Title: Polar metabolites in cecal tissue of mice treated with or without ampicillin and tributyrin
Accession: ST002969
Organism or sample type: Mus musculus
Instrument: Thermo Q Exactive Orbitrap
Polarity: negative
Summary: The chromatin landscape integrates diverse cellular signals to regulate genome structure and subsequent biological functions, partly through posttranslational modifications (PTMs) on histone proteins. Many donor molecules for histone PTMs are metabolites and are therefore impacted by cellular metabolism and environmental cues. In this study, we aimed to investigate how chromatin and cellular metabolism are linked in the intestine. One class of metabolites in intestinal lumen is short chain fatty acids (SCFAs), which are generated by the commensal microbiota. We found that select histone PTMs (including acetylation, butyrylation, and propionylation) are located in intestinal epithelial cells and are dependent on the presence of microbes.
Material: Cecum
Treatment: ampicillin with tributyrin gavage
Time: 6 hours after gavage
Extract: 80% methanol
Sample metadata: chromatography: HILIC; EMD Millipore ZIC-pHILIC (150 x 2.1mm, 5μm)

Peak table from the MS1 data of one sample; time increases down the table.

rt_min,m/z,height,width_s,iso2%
13.68,214.783,3.1e5,8,-
13.68,216.780,3.1e5,8,-
13.68,221.067,1.7e5,27,-
13.68,359.085,1.7e5,8,-
13.68,189.004,1.6e5,11,-
13.68,136.892,1.6e5,38,-
13.68,218.778,1.4e5,8,-
13.68,212.786,1.4e5,11,-
13.68,347.085,1.1e5,8,-
13.68,262.074,7.4e4,19,-
13.68,164.836,7.4e4,8,-
13.68,209.989,6.5e4,11,-
13.68,220.776,4.7e4,8,-
13.68,214.996,4.6e4,13,-
13.69,521.173,4.9e4,17,-
13.69,808.120,4.7e4,13,11
13.72,142.999,4.6e5,17,-
13.72,335.050,2.8e5,13,-
13.72,248.945,2.2e5,10,-
13.72,246.947,2.0e5,10,-
13.72,174.041,1.6e5,25,-
13.72,174.012,1.5e5,28,-
13.72,173.082,1.2e5,13,-
13.72,217.030,1.1e5,17,-
13.72,359.047,9.6e4,8,-
13.72,212.021,9.2e4,15,-
13.72,175.828,8.9e4,15,-
13.72,235.986,8.0e4,10,-
13.72,316.981,7.6e4,11,-
13.72,233.988,6.5e4,10,-
13.72,423.033,6.0e4,8,-
13.72,166.023,5.5e4,11,-
13.72,80.965,5.4e4,27,-
13.72,136.863,4.5e4,10,-
13.72,214.018,4.2e4,8,-
13.72,587.160,9.2e4,10,-
13.72,523.152,5.3e4,8,-
13.75,176.826,3.9e5,13,-
13.75,215.033,2.4e5,19,-
13.75,238.007,1.3e5,10,-
13.75,161.026,9.3e4,11,-
13.75,230.067,8.1e4,8,-
13.75,190.072,7.4e4,21,-
13.75,421.035,7.0e4,10,-
13.75,136.877,5.8e4,11,-
13.75,178.823,4.8e4,8,-
13.75,55.019,4.7e4,10,-
13.75,144.078,4.3e4,19,-
13.75,539.139,7.2e4,19,-
13.75,497.107,4.6e4,11,33
13.75,496.179,4.6e4,11,-
13.78,347.103,4.5e5,15,-
13.78,165.837,3.9e5,13,-
13.78,163.840,3.2e5,13,-
13.78,110.899,2.9e5,11,-
13.78,302.136,2.5e5,10,-
13.78,231.028,1.3e5,19,-
13.78,167.834,1.2e5,11,-
13.78,246.057,1.2e5,17,-
13.78,98.974,1.2e5,27,-
13.78,189.088,1.1e5,11,-
13.78,202.998,1.0e5,15,-
13.78,361.007,7.6e4,13,-
13.78,201.040,7.5e4,11,-
13.78,190.039,7.1e4,11,-
13.78,305.064,6.7e4,15,-
13.78,138.875,6.1e4,10,-
13.78,199.954,5.7e4,11,-
13.78,248.054,5.7e4,11,-
13.78,112.896,5.0e4,10,-
13.78,175.025,4.9e4,23,-
13.78,351.088,4.9e4,13,-
13.79,521.122,1.4e5,17,35
13.79,509.139,8.6e4,13,-
13.79,581.150,4.9e4,15,38
13.81,108.902,3.7e5,13,-
13.81,72.994,3.5e5,21,-
13.81,70.946,3.3e5,13,-
13.81,286.912,2.9e5,11,-
13.81,275.054,2.9e5,17,-
13.81,172.958,2.0e5,13,-
13.81,326.099,2.0e5,13,-
13.81,232.925,2.0e5,11,-
13.81,72.943,1.9e5,13,-
13.81,96.922,1.7e5,11,-
13.81,155.059,1.3e5,13,-
13.81,63.962,1.2e5,10,-
13.81,202.072,1.1e5,17,-
13.81,347.075,8.9e4,11,-
13.81,313.908,8.3e4,11,-
13.81,197.958,7.5e4,11,-
13.81,142.973,7.0e4,8,-
13.81,148.950,6.9e4,23,-
13.81,138.921,6.6e4,15,-
13.81,278.930,6.6e4,8,-
13.81,64.970,6.1e4,8,-
13.81,284.033,5.9e4,13,-
13.81,100.971,5.5e4,19,-
13.81,287.911,5.2e4,8,-
13.81,146.867,5.0e4,8,-
13.81,174.947,4.4e4,13,-
13.84,132.946,2.0e5,11,-
13.84,282.033,1.9e5,13,-
13.84,330.919,1.9e5,15,-
13.84,209.934,1.7e5,13,-
13.84,162.842,1.2e5,13,-
13.84,183.963,1.2e5,10,-
13.84,288.909,1.1e5,11,-
13.84,87.973,1.1e5,13,-
13.84,214.049,1.1e5,13,-
13.84,89.970,9.1e4,10,-
13.84,140.976,8.3e4,10,-
13.84,219.051,7.8e4,15,-
13.84,336.898,7.4e4,10,-
13.84,188.093,7.4e4,17,-
13.84,211.931,7.3e4,10,-
13.84,174.088,6.9e4,11,-
13.84,195.976,6.5e4,8,-
13.84,193.979,6.0e4,8,-
13.84,167.091,5.9e4,13,-
13.84,166.836,5.7e4,8,-
13.84,136.052,4.9e4,10,-
13.85,523.145,4.5e4,11,37
13.87,312.908,3.2e5,15,-
13.87,181.966,3.1e5,10,-
13.87,271.004,3.0e5,9,-
13.87,252.941,2.8e5,13,-
13.87,234.931,1.9e5,11,-
13.87,349.091,1.8e5,15,-
13.87,314.905,1.8e5,13,-
13.87,258.921,1.8e5,13,-
13.87,204.056,1.7e5,13,-
13.87,269.014,1.3e5,19,-
13.87,244.023,1.2e5,21,-
13.87,164.840,1.1e5,11,-
13.87,286.978,9.8e4,9,-
13.87,267.072,9.5e4,21,-
13.87,197.940,8.7e4,8,-
13.87,242.103,8.6e4,11,-
13.87,332.916,8.3e4,11,-
13.87,365.109,8.2e4,13,-
13.87,191.067,7.5e4,8,-
13.87,286.880,7.3e4,10,-
13.87,134.943,6.2e4,11,-
13.87,311.912,6.0e4,8,-
13.87,340.051,6.0e4,8,-
13.87,187.098,5.8e4,11,-
13.87,375.070,5.7e4,10,-
13.87,387.114,5.5e4,15,-
13.87,244.959,4.9e4,10,-
13.87,251.945,4.7e4,11,-
13.88,481.060,1.1e5,13,29
13.88,441.152,7.6e4,11,-
13.88,558.992,6.2e4,6,-
13.91,146.046,2.8e5,27,-
13.91,280.104,2.6e5,17,-
13.91,116.035,2.5e5,23,-
13.91,306.076,1.3e5,19,-
13.91,277.051,1.0e5,15,-
13.91,130.015,1.0e5,17,-
13.91,258.073,9.7e4,10,-
13.91,236.928,9.4e4,11,-
13.91,144.030,9.0e4,23,-
13.91,199.001,6.9e4,11,-
13.91,99.970,6.6e4,23,-
13.91,341.109,5.8e4,15,-
13.91,86.025,5.8e4,49,-
13.91,327.087,5.2e4,13,-
13.91,166.975,4.9e4,8,-
13.91,449.107,3.6e5,15,30
13.91,521.034,1.6e5,9,16
13.91,537.008,8.1e4,9,29
13.91,646.050,7.2e4,9,27
13.91,490.151,5.2e4,11,12
13.91,662.022,4.3e4,8,-
13.94,250.093,4.4e5,11,-
13.94,209.030,4.2e5,23,-
13.94,379.101,2.8e5,9,-
13.94,105.019,2.5e5,21,-
13.94,160.062,2.3e5,11,-
13.94,83.014,2.2e5,27,-
13.94,190.036,2.1e5,21,-
13.94,286.070,1.6e5,9,-
13.94,277.069,1.3e5,13,-
13.94,158.082,1.3e5,15,-
13.94,123.961,1.3e5,9,-
13.94,249.061,1.0e5,9,-
13.94,102.020,9.9e4,25,-
13.94,261.088,9.8e4,9,-
13.94,100.041,9.5e4,23,-
13.94,263.044,9.1e4,17,-
13.94,316.097,8.7e4,11,-
13.94,193.035,8.7e4,25,-
13.94,381.098,7.8e4,8,-
13.94,237.062,6.8e4,13,-
13.94,130.999,6.3e4,9,-
13.94,293.176,4.9e4,11,-
13.94,264.109,4.4e4,9,-
13.94,495.076,2.0e5,11,37
13.94,543.174,1.5e5,9,12
